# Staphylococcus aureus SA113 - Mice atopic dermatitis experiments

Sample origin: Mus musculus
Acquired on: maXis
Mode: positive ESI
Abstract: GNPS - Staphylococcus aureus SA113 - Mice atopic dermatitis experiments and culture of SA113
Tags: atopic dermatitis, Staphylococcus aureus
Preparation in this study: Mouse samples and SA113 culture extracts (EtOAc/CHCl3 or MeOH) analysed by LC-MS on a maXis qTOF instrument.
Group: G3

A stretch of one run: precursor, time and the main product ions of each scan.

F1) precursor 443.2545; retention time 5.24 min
MZ:79.0542 | y:0.30 / MZ:87.0467 | y:0.26 / MZ:109.1039 | y:0.30 / MZ:125.0926 | y:0.92 / MZ:134.1048 | y:0.25 / MZ:161.1387 | y:0.37 / MZ:169.1069 | y:0.32 / MZ:171.1009 | y:0.36 / MZ:195.1008 | y:0.43 / MZ:217.1423 | y:0.66 / MZ:227.0530 | y:0.25 / MZ:227.1290 | y:1.00 / MZ:228.1314 | y:0.28 / MZ:269.1407 | y:0.30 / MZ:283.2115 | y:0.38 / MZ:301.2130 | y:0.32 / MZ:317.2217 | y:0.26 / MZ:335.1635 | y:0.25 / MZ:353.6575 | y:0.29 / MZ:428.2310 | y:0.25 / MZ:441.1940 | y:0.27 / MZ:441.2470 | y:0.36

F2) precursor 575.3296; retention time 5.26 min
MZ:107.0870 | y:0.08 / MZ:153.0913 | y:0.08 / MZ:171.0999 | y:0.40 / MZ:189.1122 | y:0.30 / MZ:227.1264 | y:1.00 / MZ:228.1329 | y:0.11 / MZ:245.1392 | y:0.34 / MZ:267.1606 | y:0.08 / MZ:369.2237 | y:0.44 / MZ:370.2262 | y:0.11 / MZ:387.2377 | y:0.97 / MZ:388.2391 | y:0.35 / MZ:389.2436 | y:0.08 / MZ:397.2188 | y:0.12 / MZ:415.2350 | y:0.51 / MZ:416.2364 | y:0.12 / MZ:539.3215 | y:0.51 / MZ:555.3498 | y:0.10 / MZ:557.3309 | y:0.73 / MZ:558.3353 | y:0.29 / MZ:573.3163 | y:0.14 / MZ:575.3227 | y:0.12

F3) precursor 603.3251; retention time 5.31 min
MZ:125.0999 | y:0.12 / MZ:153.0915 | y:0.11 / MZ:171.1014 | y:0.51 / MZ:189.1131 | y:0.42 / MZ:227.1267 | y:0.79 / MZ:228.1314 | y:0.16 / MZ:245.1375 | y:0.07 / MZ:247.1304 | y:0.05 / MZ:283.1613 | y:0.05 / MZ:379.1991 | y:0.08 / MZ:380.2097 | y:0.07 / MZ:397.2207 | y:0.53 / MZ:398.2306 | y:0.15 / MZ:415.2310 | y:1.00 / MZ:416.2373 | y:0.27 / MZ:417.2423 | y:0.06 / MZ:549.3083 | y:0.08 / MZ:567.3112 | y:0.25 / MZ:569.3203 | y:0.07 / MZ:585.3281 | y:0.47 / MZ:586.2761 | y:0.08 / MZ:586.3292 | y:0.12

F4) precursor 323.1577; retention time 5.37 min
MZ:113.0580 | y:0.32 / MZ:165.0541 | y:0.39 / MZ:173.1320 | y:0.27 / MZ:175.0771 | y:0.53 / MZ:176.0587 | y:0.27 / MZ:176.0794 | y:1.00 / MZ:177.0870 | y:0.30 / MZ:187.1434 | y:0.29 / MZ:189.0854 | y:0.28 / MZ:205.1446 | y:0.34 / MZ:227.0800 | y:0.27 / MZ:236.0971 | y:0.27 / MZ:243.1110 | y:0.34 / MZ:248.1265 | y:0.29 / MZ:249.0467 | y:0.33 / MZ:259.1746 | y:0.46 / MZ:279.0980 | y:0.51 / MZ:281.1180 | y:0.27 / MZ:305.1474 | y:0.27 / MZ:305.2151 | y:0.30 / MZ:321.2054 | y:0.73 / MZ:321.2404 | y:0.40

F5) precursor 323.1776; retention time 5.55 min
MZ:111.1178 | y:0.06 / MZ:163.1484 | y:0.05 / MZ:171.1227 | y:0.05 / MZ:191.1438 | y:0.04 / MZ:195.1792 | y:0.06 / MZ:206.0743 | y:0.04 / MZ:207.1441 | y:0.05 / MZ:209.1561 | y:0.03 / MZ:231.1662 | y:0.04 / MZ:239.1919 | y:0.04 / MZ:245.1476 | y:0.04 / MZ:261.1537 | y:0.05 / MZ:263.1966 | y:0.04 / MZ:276.1596 | y:0.04 / MZ:277.2070 | y:0.04 / MZ:280.1628 | y:0.05 / MZ:305.1828 | y:0.07 / MZ:305.2389 | y:0.06 / MZ:305.2637 | y:0.05 / MZ:311.1056 | y:0.07 / MZ:321.0946 | y:0.04 / MZ:323.1818 | y:1.00

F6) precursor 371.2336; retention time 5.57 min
MZ:95.0480 | y:0.26 / MZ:97.0600 | y:0.27 / MZ:97.1005 | y:0.26 / MZ:123.1243 | y:0.32 / MZ:149.0924 | y:0.31 / MZ:163.1090 | y:0.26 / MZ:169.1232 | y:0.31 / MZ:171.1005 | y:0.70 / MZ:183.1095 | y:0.25 / MZ:189.0000 | y:0.31 / MZ:189.1171 | y:0.94 / MZ:215.1649 | y:0.26 / MZ:227.1286 | y:0.75 / MZ:247.0916 | y:0.27 / MZ:249.1344 | y:0.25 / MZ:291.1811 | y:0.36 / MZ:323.2723 | y:0.28 / MZ:336.2777 | y:0.31 / MZ:351.2020 | y:0.29 / MZ:353.2116 | y:0.37 / MZ:354.3026 | y:0.47 / MZ:369.2190 | y:1.00

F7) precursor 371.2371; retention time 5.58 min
MZ:125.0964 | y:0.06 / MZ:152.1179 | y:0.03 / MZ:189.1040 | y:0.06 / MZ:197.1174 | y:0.05 / MZ:217.1397 | y:0.03 / MZ:223.0910 | y:0.03 / MZ:223.1649 | y:0.03 / MZ:224.1271 | y:0.03 / MZ:227.1216 | y:0.05 / MZ:228.1241 | y:0.03 / MZ:277.1814 | y:0.03 / MZ:279.1887 | y:0.03 / MZ:291.1912 | y:0.05 / MZ:294.1873 | y:0.03 / MZ:307.1838 | y:0.03 / MZ:307.2367 | y:0.03 / MZ:309.2022 | y:0.04 / MZ:326.2128 | y:0.03 / MZ:337.1972 | y:0.03 / MZ:351.2484 | y:0.03 / MZ:369.2634 | y:0.04 / MZ:371.2410 | y:1.00

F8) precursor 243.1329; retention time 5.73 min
MZ:95.0760 | y:0.08 / MZ:125.0997 | y:0.11 / MZ:186.8411 | y:0.04 / MZ:217.1453 | y:0.13 / MZ:225.1812 | y:0.07 / MZ:243.1344 | y:1.00

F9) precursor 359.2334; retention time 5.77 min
MZ:97.0993 | y:0.13 / MZ:111.0792 | y:0.15 / MZ:125.0971 | y:0.12 / MZ:151.0934 | y:0.09 / MZ:151.1118 | y:0.09 / MZ:163.0810 | y:0.13 / MZ:171.0587 | y:0.10 / MZ:171.1030 | y:0.19 / MZ:185.1207 | y:0.11 / MZ:189.0460 | y:0.09 / MZ:189.1098 | y:0.40 / MZ:199.1286 | y:0.15 / MZ:214.1353 | y:0.09 / MZ:217.1425 | y:1.00 / MZ:237.2136 | y:0.09 / MZ:245.1641 | y:0.08 / MZ:265.1796 | y:0.11 / MZ:301.1521 | y:0.10 / MZ:304.2083 | y:0.08 / MZ:307.2529 | y:0.08 / MZ:313.1888 | y:0.15 / MZ:324.2573 | y:0.11

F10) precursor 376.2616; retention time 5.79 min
MZ:95.0846 | y:0.22 / MZ:96.0887 | y:0.28 / MZ:107.0852 | y:0.20 / MZ:133.1032 | y:0.20 / MZ:153.0966 | y:0.21 / MZ:155.1057 | y:0.25 / MZ:173.1179 | y:0.39 / MZ:181.1157 | y:0.22 / MZ:189.1031 | y:0.30 / MZ:190.1130 | y:0.22 / MZ:217.1147 | y:0.22 / MZ:217.1393 | y:0.86 / MZ:218.1444 | y:0.75 / MZ:279.2331 | y:0.26 / MZ:281.1600 | y:0.23 / MZ:293.2492 | y:0.31 / MZ:299.2556 | y:0.21 / MZ:313.1900 | y:0.21 / MZ:315.1116 | y:0.20 / MZ:341.2314 | y:0.33 / MZ:359.2357 | y:1.00 / MZ:360.2444 | y:0.39

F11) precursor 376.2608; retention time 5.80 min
MZ:125.0973 | y:0.34 / MZ:129.0895 | y:0.08 / MZ:149.0670 | y:0.08 / MZ:153.0873 | y:0.14 / MZ:156.1034 | y:0.12 / MZ:165.1044 | y:0.09 / MZ:171.1318 | y:0.11 / MZ:181.1040 | y:0.12 / MZ:189.1104 | y:0.16 / MZ:199.1278 | y:0.27 / MZ:202.1503 | y:0.11 / MZ:217.1420 | y:0.98 / MZ:218.1463 | y:0.53 / MZ:291.2013 | y:0.10 / MZ:313.1925 | y:0.25 / MZ:330.1471 | y:0.10 / MZ:340.2534 | y:0.10 / MZ:341.2293 | y:0.18 / MZ:341.2627 | y:0.14 / MZ:357.2293 | y:0.15 / MZ:359.2414 | y:1.00 / MZ:360.2532 | y:0.28

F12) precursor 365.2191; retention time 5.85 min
MZ:155.1459 | y:0.74 / MZ:197.1427 | y:0.82 / MZ:219.0589 | y:0.53 / MZ:223.1252 | y:0.92 / MZ:225.1247 | y:0.73 / MZ:230.0451 | y:0.74 / MZ:235.1278 | y:0.71 / MZ:246.1587 | y:0.73 / MZ:251.1253 | y:0.53 / MZ:259.2380 | y:0.55 / MZ:265.1851 | y:0.89 / MZ:275.1927 | y:0.61 / MZ:303.1945 | y:0.68 / MZ:305.2465 | y:0.95 / MZ:312.0471 | y:0.66 / MZ:319.2177 | y:0.58 / MZ:321.1797 | y:0.69 / MZ:345.2467 | y:0.95 / MZ:347.2241 | y:0.53 / MZ:347.2635 | y:0.84 / MZ:363.1732 | y:0.58 / MZ:363.2270 | y:1.00

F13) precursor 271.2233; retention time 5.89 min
MZ:93.0392 | y:0.11 / MZ:95.0700 | y:0.14 / MZ:109.0984 | y:0.10 / MZ:141.1237 | y:0.11 / MZ:143.0810 | y:0.13 / MZ:183.1356 | y:0.21 / MZ:207.2143 | y:0.11 / MZ:211.1362 | y:0.10 / MZ:217.1276 | y:0.13 / MZ:235.1990 | y:0.11 / MZ:247.0905 | y:0.05 / MZ:253.2156 | y:0.09 / MZ:255.1658 | y:0.14 / MZ:271.2271 | y:1.00

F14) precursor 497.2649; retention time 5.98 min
MZ:99.0811 | y:0.02 / MZ:104.1117 | y:0.04 / MZ:115.0203 | y:0.02 / MZ:177.1550 | y:0.02 / MZ:184.0484 | y:0.02 / MZ:184.0722 | y:0.09 / MZ:237.1864 | y:0.02 / MZ:239.1258 | y:0.03 / MZ:241.1418 | y:0.03 / MZ:245.1384 | y:0.03 / MZ:277.2186 | y:0.02 / MZ:293.2173 | y:0.02 / MZ:309.1626 | y:0.02 / MZ:325.1565 | y:0.02 / MZ:400.1711 | y:0.02 / MZ:421.2671 | y:0.02 / MZ:459.3007 | y:0.02 / MZ:478.3268 | y:0.05 / MZ:494.2705 | y:0.02 / MZ:495.2880 | y:0.08 / MZ:495.3215 | y:0.05 / MZ:497.2705 | y:1.00

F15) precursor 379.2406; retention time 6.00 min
MZ:93.0697 | y:0.36 / MZ:107.0789 | y:0.28 / MZ:125.1013 | y:0.34 / MZ:163.0798 | y:0.39 / MZ:167.1059 | y:0.40 / MZ:171.1419 | y:0.53 / MZ:175.1452 | y:0.45 / MZ:237.0797 | y:0.27 / MZ:254.1113 | y:0.30 / MZ:267.1583 | y:0.45 / MZ:273.1797 | y:0.46 / MZ:291.1078 | y:0.33 / MZ:295.1698 | y:0.34 / MZ:300.2375 | y:0.43 / MZ:317.2267 | y:0.47 / MZ:333.2053 | y:0.53 / MZ:335.2139 | y:0.53 / MZ:337.2113 | y:0.30 / MZ:349.1530 | y:0.29 / MZ:356.1722 | y:0.45 / MZ:363.2193 | y:0.27 / MZ:377.2217 | y:1.00

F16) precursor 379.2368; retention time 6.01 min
MZ:193.1252 | y:0.39 / MZ:197.1522 | y:0.56 / MZ:207.1024 | y:0.40 / MZ:211.1198 | y:0.75 / MZ:233.0649 | y:0.69 / MZ:233.1169 | y:0.36 / MZ:247.1238 | y:0.53 / MZ:258.0200 | y:0.48 / MZ:263.1680 | y:0.42 / MZ:277.1786 | y:0.35 / MZ:293.1131 | y:0.35 / MZ:293.1640 | y:0.90 / MZ:299.1913 | y:0.58 / MZ:307.1609 | y:0.67 / MZ:318.2647 | y:0.33 / MZ:321.2663 | y:0.53 / MZ:334.2046 | y:0.46 / MZ:335.1590 | y:0.45 / MZ:354.1813 | y:0.58 / MZ:361.2337 | y:0.33 / MZ:377.1642 | y:0.40 / MZ:377.2257 | y:1.00

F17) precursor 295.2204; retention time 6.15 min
MZ:119.0882 | y:0.03 / MZ:123.1190 | y:0.08 / MZ:137.1003 | y:0.04 / MZ:151.1124 | y:0.08 / MZ:165.1174 | y:0.03 / MZ:185.1343 | y:0.04 / MZ:231.2084 | y:0.08 / MZ:241.1955 | y:0.03 / MZ:249.2173 | y:0.03 / MZ:259.2041 | y:0.07 / MZ:277.2161 | y:1.00 / MZ:278.1669 | y:0.03 / MZ:278.2223 | y:0.16 / MZ:279.2264 | y:0.05 / MZ:293.2125 | y:0.04

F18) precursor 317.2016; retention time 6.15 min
MZ:112.0472 | y:0.65 / MZ:121.0981 | y:0.51 / MZ:123.1148 | y:0.37 / MZ:141.0731 | y:0.46 / MZ:149.0581 | y:1.00 / MZ:195.1731 | y:0.87 / MZ:225.2200 | y:0.63 / MZ:235.1893 | y:0.33 / MZ:240.1353 | y:0.18 / MZ:253.2169 | y:0.25 / MZ:263.2279 | y:0.60 / MZ:271.1437 | y:0.39 / MZ:277.1705 | y:0.14 / MZ:301.2379 | y:0.34 / MZ:315.1517 | y:0.33 / MZ:315.2720 | y:0.27

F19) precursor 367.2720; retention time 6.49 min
MZ:124.0217 | y:0.02 / MZ:183.1009 | y:0.04 / MZ:224.2280 | y:0.02 / MZ:231.2050 | y:0.04 / MZ:238.1539 | y:0.04 / MZ:239.0316 | y:0.02 / MZ:245.1413 | y:0.05 / MZ:254.1457 | y:0.05 / MZ:265.1402 | y:0.07 / MZ:273.9723 | y:0.02 / MZ:275.2435 | y:0.03 / MZ:287.2035 | y:0.04 / MZ:302.1711 | y:0.04 / MZ:331.3084 | y:0.05 / MZ:333.3170 | y:0.05 / MZ:337.2928 | y:0.02 / MZ:347.2648 | y:0.04 / MZ:351.2040 | y:0.01 / MZ:365.1327 | y:0.07 / MZ:365.2665 | y:0.38 / MZ:367.2755 | y:1.00

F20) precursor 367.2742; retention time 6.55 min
MZ:201.1306 | y:0.08 / MZ:207.0981 | y:0.13 / MZ:209.1566 | y:0.07 / MZ:210.1101 | y:0.09 / MZ:213.1230 | y:0.12 / MZ:229.0363 | y:0.05 / MZ:263.2434 | y:0.09 / MZ:275.1931 | y:0.19 / MZ:283.2089 | y:0.08 / MZ:294.1438 | y:0.07 / MZ:309.2696 | y:0.12 / MZ:319.1899 | y:0.05 / MZ:319.2601 | y:0.10 / MZ:323.2336 | y:0.17 / MZ:331.1985 | y:0.14 / MZ:333.2742 | y:0.13 / MZ:349.2348 | y:0.12 / MZ:365.1330 | y:0.23 / MZ:365.2318 | y:0.24 / MZ:365.2664 | y:1.00

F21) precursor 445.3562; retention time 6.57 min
MZ:113.0580 | y:0.04 / MZ:125.0611 | y:0.04 / MZ:159.0753 | y:0.03 / MZ:163.1134 | y:0.06 / MZ:173.1197 | y:0.03 / MZ:183.1194 | y:0.03 / MZ:201.1433 | y:0.03 / MZ:227.1829 | y:0.03 / MZ:273.1634 | y:0.03 / MZ:287.1969 | y:0.07 / MZ:297.2257 | y:0.03 / MZ:315.2276 | y:0.04 / MZ:410.3488 | y:0.06 / MZ:425.3324 | y:0.09 / MZ:426.3271 | y:0.05 / MZ:427.3568 | y:0.18 / MZ:428.3588 | y:0.10 / MZ:443.2152 | y:0.04 / MZ:443.2536 | y:0.04 / MZ:443.3321 | y:1.00 / MZ:445.3611 | y:0.61

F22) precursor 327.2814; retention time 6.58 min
MZ:97.0955 | y:0.21 / MZ:109.0962 | y:0.18 / MZ:123.1149 | y:0.20 / MZ:155.1402 | y:0.27 / MZ:161.1323 | y:0.18 / MZ:165.1193 | y:0.21 / MZ:181.1667 | y:0.19 / MZ:185.1532 | y:0.19 / MZ:186.2213 | y:0.19 / MZ:197.1526 | y:0.22 / MZ:205.1932 | y:0.17 / MZ:253.2499 | y:0.21 / MZ:261.0703 | y:0.19 / MZ:263.2358 | y:0.32 / MZ:267.2692 | y:0.21 / MZ:279.1923 | y:0.22 / MZ:281.1834 | y:0.18 / MZ:281.2293 | y:0.25 / MZ:282.2465 | y:0.16 / MZ:299.2552 | y:1.00 / MZ:309.2697 | y:0.24 / MZ:325.2286 | y:0.20

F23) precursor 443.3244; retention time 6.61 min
MZ:128.1198 | y:0.54 / MZ:129.0408 | y:0.56 / MZ:145.0631 | y:0.50 / MZ:169.0844 | y:0.49 / MZ:184.0513 | y:0.50 / MZ:191.1814 | y:0.98 / MZ:227.1833 | y:0.94 / MZ:249.1595 | y:0.57 / MZ:261.1758 | y:0.57 / MZ:284.2748 | y:0.76 / MZ:288.2065 | y:0.59 / MZ:307.2184 | y:0.56 / MZ:351.2480 | y:0.52 / MZ:368.2443 | y:0.60 / MZ:391.3384 | y:0.51 / MZ:406.3159 | y:0.50 / MZ:424.3369 | y:0.62 / MZ:427.2794 | y:0.52 / MZ:427.3663 | y:0.71 / MZ:428.3519 | y:0.57 / MZ:440.2781 | y:1.00 / MZ:441.1743 | y:0.55

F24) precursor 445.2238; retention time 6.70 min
MZ:179.0643 | y:0.16 / MZ:179.1402 | y:0.04 / MZ:231.0339 | y:0.06 / MZ:247.1113 | y:0.04 / MZ:259.0309 | y:0.18 / MZ:270.1983 | y:0.05 / MZ:277.0465 | y:0.05 / MZ:287.0983 | y:0.07 / MZ:287.1944 | y:0.04 / MZ:315.0941 | y:0.13 / MZ:333.1077 | y:0.10 / MZ:345.1846 | y:0.04 / MZ:369.3313 | y:0.04 / MZ:370.3300 | y:0.05 / MZ:371.1609 | y:0.05 / MZ:389.1688 | y:0.18 / MZ:425.3398 | y:0.11 / MZ:427.3464 | y:0.04 / MZ:442.3917 | y:0.04 / MZ:443.2830 | y:0.06 / MZ:443.3333 | y:1.00 / MZ:443.3924 | y:0.06

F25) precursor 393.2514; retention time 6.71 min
MZ:126.0101 | y:0.62 / MZ:137.1346 | y:0.40 / MZ:175.1073 | y:0.93 / MZ:199.0694 | y:0.92 / MZ:219.1763 | y:0.83 / MZ:245.0359 | y:1.00 / MZ:248.1386 | y:0.87 / MZ:249.1088 | y:0.67 / MZ:256.7587 | y:0.30 / MZ:261.2328 | y:0.35 / MZ:267.1699 | y:0.40 / MZ:287.0577 | y:0.30 / MZ:309.1289 | y:0.53 / MZ:375.2977 | y:0.30 / MZ:376.2899 | y:0.62 / MZ:377.3316 | y:0.62 / MZ:378.2066 | y:0.85 / MZ:383.2804 | y:0.38 / MZ:391.2601 | y:0.47

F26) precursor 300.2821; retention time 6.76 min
MZ:95.0886 | y:0.24 / MZ:97.1018 | y:0.21 / MZ:109.0950 | y:0.21 / MZ:152.0682 | y:0.30 / MZ:165.0926 | y:0.22 / MZ:179.1874 | y:0.26 / MZ:183.1320 | y:0.23 / MZ:196.1687 | y:0.15 / MZ:226.1829 | y:0.17 / MZ:239.2365 | y:0.40 / MZ:240.2377 | y:0.12 / MZ:245.2245 | y:0.14 / MZ:257.1895 | y:0.13 / MZ:263.2390 | y:0.16 / MZ:282.2799 | y:1.00 / MZ:283.2718 | y:0.29 / MZ:284.2578 | y:0.38 / MZ:298.2446 | y:0.16 / MZ:298.2892 | y:0.15

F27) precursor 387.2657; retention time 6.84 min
MZ:91.0545 | y:0.07 / MZ:97.1043 | y:0.06 / MZ:98.1028 | y:0.07 / MZ:125.1012 | y:0.07 / MZ:131.0679 | y:0.06 / MZ:153.0978 | y:0.07 / MZ:165.0933 | y:0.07 / MZ:171.1409 | y:0.16 / MZ:172.1024 | y:0.08 / MZ:183.1355 | y:0.09 / MZ:199.1300 | y:0.20 / MZ:200.1381 | y:0.07 / MZ:213.1933 | y:0.07 / MZ:217.0866 | y:0.06 / MZ:217.1433 | y:1.00 / MZ:218.1500 | y:0.17 / MZ:249.1749 | y:0.09 / MZ:277.1826 | y:0.08 / MZ:279.2025 | y:0.05 / MZ:295.2067 | y:0.05 / MZ:321.2273 | y:0.06 / MZ:359.2432 | y:0.52

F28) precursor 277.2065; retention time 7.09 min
MZ:129.9527 | y:0.33 / MZ:149.0088 | y:1.00 / MZ:233.1342 | y:0.78 / MZ:275.2737 | y:0.98

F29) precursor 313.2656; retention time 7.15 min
MZ:95.0886 | y:0.63 / MZ:97.1031 | y:0.57 / MZ:123.1192 | y:0.49 / MZ:135.0828 | y:0.71 / MZ:136.1194 | y:0.91 / MZ:139.0480 | y:0.56 / MZ:145.0972 | y:0.65 / MZ:153.0521 | y:0.55 / MZ:199.1707 | y:0.78 / MZ:216.2515 | y:0.20 / MZ:219.1148 | y:0.54 / MZ:232.1422 | y:0.65 / MZ:233.1483 | y:0.58 / MZ:255.2258 | y:1.00 / MZ:255.2838 | y:0.20 / MZ:256.2550 | y:0.16 / MZ:267.1878 | y:0.47 / MZ:280.7326 | y:0.12 / MZ:293.2851 | y:0.76 / MZ:297.2631 | y:0.15 / MZ:301.7901 | y:0.21 / MZ:311.2599 | y:0.47

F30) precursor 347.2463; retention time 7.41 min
MZ:115.0777 | y:0.58 / MZ:149.1061 | y:0.96 / MZ:165.1250 | y:0.45 / MZ:165.8739 | y:0.22 / MZ:170.1304 | y:0.43 / MZ:234.9967 | y:0.22 / MZ:253.2561 | y:0.54 / MZ:291.2200 | y:0.54 / MZ:306.1299 | y:0.69 / MZ:322.0011 | y:0.59 / MZ:327.2847 | y:0.43 / MZ:343.3432 | y:0.24 / MZ:345.2223 | y:1.00

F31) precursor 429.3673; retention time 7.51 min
MZ:109.0668 | y:0.48 / MZ:109.1030 | y:0.41 / MZ:159.1132 | y:0.48 / MZ:168.0914 | y:0.47 / MZ:193.1571 | y:0.39 / MZ:221.2259 | y:0.42 / MZ:225.1629 | y:0.65 / MZ:235.1299 | y:0.54 / MZ:245.1887 | y:0.46 / MZ:265.1935 | y:0.48 / MZ:303.2331 | y:0.46 / MZ:304.2361 | y:0.46 / MZ:311.2765 | y:0.37 / MZ:317.2346 | y:0.42 / MZ:321.3207 | y:0.48 / MZ:341.2764 | y:0.65 / MZ:393.3552 | y:0.42 / MZ:395.3462 | y:0.46 / MZ:411.3515 | y:1.00 / MZ:412.3529 | y:0.41 / MZ:427.2279 | y:0.67 / MZ:427.2866 | y:0.59

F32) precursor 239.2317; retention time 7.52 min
MZ:95.0830 | y:0.74 / MZ:106.0940 | y:0.13 / MZ:107.0613 | y:0.16 / MZ:109.1015 | y:0.91 / MZ:123.0764 | y:0.79 / MZ:123.1167 | y:0.39 / MZ:124.1223 | y:0.42 / MZ:133.0859 | y:0.58 / MZ:137.1288 | y:1.00 / MZ:177.1419 | y:0.17 / MZ:221.0788 | y:0.33 / MZ:232.8510 | y:0.16

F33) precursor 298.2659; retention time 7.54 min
MZ:97.1004 | y:0.05 / MZ:109.0892 | y:0.06 / MZ:127.1294 | y:0.04 / MZ:139.1466 | y:0.04 / MZ:149.1423 | y:0.05 / MZ:165.1395 | y:0.03 / MZ:201.1795 | y:0.03 / MZ:221.2228 | y:0.07 / MZ:239.2053 | y:0.04 / MZ:239.2363 | y:0.57 / MZ:240.2302 | y:0.11 / MZ:241.2407 | y:0.03 / MZ:251.1116 | y:0.04 / MZ:251.2449 | y:0.04 / MZ:253.1987 | y:0.03 / MZ:257.2467 | y:1.00 / MZ:258.2459 | y:0.18 / MZ:275.2617 | y:0.18

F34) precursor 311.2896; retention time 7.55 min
MZ:79.0478 | y:0.18 / MZ:95.0847 | y:0.21 / MZ:117.0732 | y:0.20 / MZ:123.1090 | y:0.16 / MZ:125.1368 | y:0.20 / MZ:135.0856 | y:0.15 / MZ:149.1124 | y:0.15 / MZ:177.0910 | y:0.17 / MZ:177.1584 | y:0.12 / MZ:179.1747 | y:0.27 / MZ:191.1818 | y:0.27 / MZ:227.1960 | y:0.12 / MZ:237.1059 | y:0.15 / MZ:241.2054 | y:0.24 / MZ:247.2396 | y:0.48 / MZ:263.2333 | y:0.20 / MZ:265.2473 | y:0.42 / MZ:266.2083 | y:0.18 / MZ:266.2574 | y:0.29 / MZ:285.2226 | y:0.15 / MZ:293.2774 | y:0.19 / MZ:311.2904 | y:1.00

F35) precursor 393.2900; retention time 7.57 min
MZ:121.1030 | y:0.26 / MZ:197.0748 | y:0.22 / MZ:205.1598 | y:0.38 / MZ:209.0782 | y:0.34 / MZ:220.1193 | y:0.40 / MZ:223.1079 | y:0.36 / MZ:237.1835 | y:0.32 / MZ:239.2336 | y:0.22 / MZ:266.7107 | y:1.00 / MZ:267.2065 | y:0.46 / MZ:292.1623 | y:0.32 / MZ:304.0842 | y:0.24 / MZ:329.1773 | y:0.22 / MZ:331.1828 | y:0.23 / MZ:349.1930 | y:0.20 / MZ:353.2813 | y:0.25 / MZ:354.2820 | y:0.31 / MZ:372.1723 | y:0.27 / MZ:376.3287 | y:0.25 / MZ:377.3354 | y:0.27 / MZ:391.2473 | y:0.39 / MZ:391.2782 | y:0.85

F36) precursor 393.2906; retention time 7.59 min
MZ:140.0664 | y:0.02 / MZ:151.1095 | y:0.02 / MZ:169.0157 | y:0.03 / MZ:187.1180 | y:0.02 / MZ:193.0723 | y:0.01 / MZ:201.1167 | y:0.02 / MZ:203.1879 | y:0.02 / MZ:207.0982 | y:0.02 / MZ:209.0668 | y:0.03 / MZ:253.2002 | y:0.02 / MZ:291.2581 | y:0.02 / MZ:304.1739 | y:0.03 / MZ:305.1101 | y:0.02 / MZ:313.3050 | y:0.02 / MZ:347.3282 | y:0.01 / MZ:349.3104 | y:0.02 / MZ:359.2976 | y:0.01 / MZ:370.1988 | y:0.02 / MZ:372.2186 | y:0.02 / MZ:391.2439 | y:0.02 / MZ:391.2806 | y:0.02 / MZ:393.2958 | y:1.00

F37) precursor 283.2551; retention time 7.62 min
MZ:95.0920 | y:0.39 / MZ:96.0896 | y:0.46 / MZ:109.1040 | y:0.44 / MZ:113.1305 | y:0.38 / MZ:115.0788 | y:0.38 / MZ:121.1086 | y:0.37 / MZ:125.1310 | y:0.33 / MZ:135.1167 | y:0.39 / MZ:143.0963 | y:0.34 / MZ:150.1068 | y:0.41 / MZ:154.0871 | y:0.43 / MZ:157.1193 | y:0.39 / MZ:176.9739 | y:0.49 / MZ:179.1673 | y:0.55 / MZ:193.1288 | y:0.44 / MZ:199.1696 | y:0.49 / MZ:205.1929 | y:0.63 / MZ:213.1865 | y:0.66 / MZ:247.2463 | y:1.00 / MZ:248.2424 | y:0.69 / MZ:265.2538 | y:0.96 / MZ:266.2509 | y:0.51

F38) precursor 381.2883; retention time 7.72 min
MZ:100.0823 | y:0.47 / MZ:114.0890 | y:0.41 / MZ:136.9240 | y:0.15 / MZ:156.9783 | y:0.42 / MZ:166.0911 | y:0.46 / MZ:181.0788 | y:0.12 / MZ:191.1825 | y:0.39 / MZ:197.0680 | y:0.47 / MZ:211.0904 | y:0.31 / MZ:212.9338 | y:0.15 / MZ:238.2173 | y:0.41 / MZ:239.1982 | y:0.17 / MZ:267.2772 | y:1.00 / MZ:279.0537 | y:0.15 / MZ:338.7964 | y:0.12 / MZ:346.2377 | y:0.32 / MZ:363.1955 | y:0.26 / MZ:365.3262 | y:0.51 / MZ:379.2387 | y:0.43

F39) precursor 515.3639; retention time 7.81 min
MZ:133.0973 | y:0.28 / MZ:163.1529 | y:0.28 / MZ:177.1186 | y:0.31 / MZ:187.1512 | y:0.61 / MZ:189.1566 | y:0.53 / MZ:191.1415 | y:0.27 / MZ:191.1772 | y:1.00 / MZ:192.1842 | y:0.43 / MZ:205.1596 | y:0.31 / MZ:215.1398 | y:0.34 / MZ:219.1378 | y:0.31 / MZ:221.1514 | y:0.24 / MZ:229.1964 | y:0.29 / MZ:245.1401 | y:0.42 / MZ:327.2778 | y:0.38 / MZ:395.3293 | y:0.76 / MZ:396.3345 | y:0.70 / MZ:437.3430 | y:0.60 / MZ:455.2985 | y:0.28 / MZ:455.3618 | y:0.26 / MZ:497.3653 | y:0.27 / MZ:513.1113 | y:0.28

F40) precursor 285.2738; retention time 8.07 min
MZ:89.0569 | y:0.05 / MZ:97.0672 | y:0.04 / MZ:107.0842 | y:0.06 / MZ:107.9062 | y:0.02 / MZ:121.1020 | y:0.05 / MZ:125.0790 | y:0.06 / MZ:125.1149 | y:0.05 / MZ:127.1105 | y:0.06 / MZ:164.1564 | y:0.08 / MZ:171.1356 | y:0.06 / MZ:173.1504 | y:0.05 / MZ:200.1662 | y:0.04 / MZ:209.1852 | y:0.03 / MZ:246.8470 | y:0.07 / MZ:265.2500 | y:0.03 / MZ:267.1200 | y:0.05 / MZ:283.1470 | y:0.07 / MZ:285.2765 | y:1.00

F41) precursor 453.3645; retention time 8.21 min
MZ:95.0842 | y:0.25 / MZ:123.1162 | y:0.27 / MZ:124.1194 | y:0.16 / MZ:163.1498 | y:0.18 / MZ:173.1358 | y:0.18 / MZ:177.1665 | y:0.16 / MZ:179.1765 | y:0.50 / MZ:183.1227 | y:0.16 / MZ:187.1477 | y:0.14 / MZ:199.1552 | y:0.15 / MZ:203.1765 | y:0.24 / MZ:215.1759 | y:0.32 / MZ:243.2089 | y:0.16 / MZ:258.2284 | y:0.23 / MZ:274.1698 | y:0.19 / MZ:355.2610 | y:0.16 / MZ:393.3536 | y:1.00 / MZ:394.3526 | y:0.26 / MZ:395.3585 | y:0.16 / MZ:421.3741 | y:0.17 / MZ:436.3718 | y:0.15 / MZ:451.3607 | y:0.44

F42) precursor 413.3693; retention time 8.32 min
MZ:104.9824 | y:0.28 / MZ:119.0872 | y:0.34 / MZ:123.0406 | y:0.27 / MZ:159.1171 | y:0.87 / MZ:161.1227 | y:0.28 / MZ:162.1359 | y:0.80 / MZ:163.0934 | y:0.26 / MZ:173.1264 | y:0.63 / MZ:177.1349 | y:0.26 / MZ:189.1638 | y:0.41 / MZ:191.1448 | y:0.30 / MZ:227.1732 | y:0.26 / MZ:233.2314 | y:0.26 / MZ:255.2116 | y:0.41 / MZ:301.2558 | y:0.36 / MZ:339.2365 | y:0.26 / MZ:351.3021 | y:0.27 / MZ:353.3195 | y:0.35 / MZ:393.3169 | y:0.25 / MZ:395.3516 | y:0.46 / MZ:395.3732 | y:1.00 / MZ:396.3699 | y:0.79

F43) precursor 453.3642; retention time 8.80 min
MZ:123.1183 | y:0.18 / MZ:137.1363 | y:0.27 / MZ:159.1108 | y:0.14 / MZ:177.0860 | y:0.13 / MZ:179.1814 | y:0.31 / MZ:193.1227 | y:0.16 / MZ:193.1941 | y:0.13 / MZ:203.1737 | y:0.18 / MZ:204.1826 | y:0.15 / MZ:205.1915 | y:0.12 / MZ:229.2002 | y:0.24 / MZ:231.2086 | y:0.15 / MZ:243.2101 | y:0.13 / MZ:258.2069 | y:0.15 / MZ:269.2274 | y:0.14 / MZ:283.2487 | y:0.13 / MZ:285.1289 | y:0.14 / MZ:303.2401 | y:0.13 / MZ:332.2840 | y:0.16 / MZ:381.2195 | y:0.14 / MZ:393.3636 | y:0.20 / MZ:453.3694 | y:1.00
